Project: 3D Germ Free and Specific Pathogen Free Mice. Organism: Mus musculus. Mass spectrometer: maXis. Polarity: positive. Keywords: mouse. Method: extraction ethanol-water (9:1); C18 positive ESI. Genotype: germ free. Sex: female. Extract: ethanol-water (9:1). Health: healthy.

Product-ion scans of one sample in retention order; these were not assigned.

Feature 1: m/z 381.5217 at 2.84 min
82.0335:103 129.1076:155 136.0681:93 188.2313:110 192.0585:106 202.8692:126 206.0696:99 232.0814:101 234.0652:241 250.7670:120 252.0718:999 253.0828:174 253.1049:123 336.1716:94

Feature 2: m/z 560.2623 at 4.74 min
102.0608:100 129.1109:122 147.1211:124 251.1541:98 287.9016:110 304.9815:114 319.2420:173 334.1298:108 339.1995:108 357.2104:114 364.9651:100 532.2922:107 541.2821:103 560.2610:999

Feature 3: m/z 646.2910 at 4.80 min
126.0283:117 217.0787:98 320.2727:96 332.1089:96 413.2743:109 462.2608:155 551.1635:95 554.1169:93 554.2452:999 554.4870:95 555.2463:350 560.2634:92 565.5554:104 626.2007:117

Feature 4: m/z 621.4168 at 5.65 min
129.1015:112 136.0840:130 156.1046:114 164.9306:252 173.8998:124 184.1272:138 201.2186:124 244.2182:124 288.9477:124 365.0404:122 448.3029:116 540.0167:120 553.2789:114 621.4150:999

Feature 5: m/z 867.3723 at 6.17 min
268.8185:106 353.1984:94 385.2918:106 389.8627:97 451.2973:121 453.1645:999 454.1667:447 455.1663:356 456.2237:115 463.0192:91 564.9747:91 566.2228:91 634.0156:94 767.0722:94

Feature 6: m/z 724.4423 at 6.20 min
84.0585:137 86.1081:135 169.1002:129 173.0388:133 197.1290:141 289.0362:111 411.9301:107 437.1949:999 437.9266:111 438.1942:360 439.2033:137 439.2967:115 460.3324:139 544.1118:135

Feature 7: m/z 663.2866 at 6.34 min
62.0586:150 83.0951:152 135.0840:229 165.1449:141 171.1191:168 188.1242:164 209.1162:143 325.1676:148 337.2716:999 338.2821:202 379.1811:164 459.2482:168 505.2310:225 590.1954:184

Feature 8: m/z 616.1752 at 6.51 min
104.1161:53 120.0841:43 282.2787:63 363.2386:43 365.1505:38 422.0688:42 492.5828:40 498.1540:56 557.1596:463 557.2536:52 558.1616:125 614.1792:168 614.2689:52 616.1739:999

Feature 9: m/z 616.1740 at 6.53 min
104.1169:29 198.9775:32 252.0710:24 401.2749:26 422.0890:40 447.7976:25 483.2433:52 543.1456:26 556.1674:42 557.1602:206 558.1680:60 559.1811:61 614.1747:65 616.1746:999

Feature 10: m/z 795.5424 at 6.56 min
107.0930:101 179.1260:117 307.0849:104 309.8430:128 349.1335:130 370.1819:104 450.2917:101 460.3912:160 490.2167:121 542.3223:135 545.2844:121 579.7251:110 656.1522:108 795.5455:999

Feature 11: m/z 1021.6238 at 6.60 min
104.1124:34 184.0758:33 520.2700:42 520.3373:999 521.3427:274 522.3530:94 542.3180:103 542.4049:38 544.3363:49 545.3377:37

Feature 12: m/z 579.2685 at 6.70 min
109.1080:101 112.0782:97 133.1056:173 155.0214:95 195.0047:999 197.1371:94 230.9317:98 249.8419:95 313.2763:143 385.1194:98 385.2699:111 386.2769:112 518.3179:111 579.2687:147
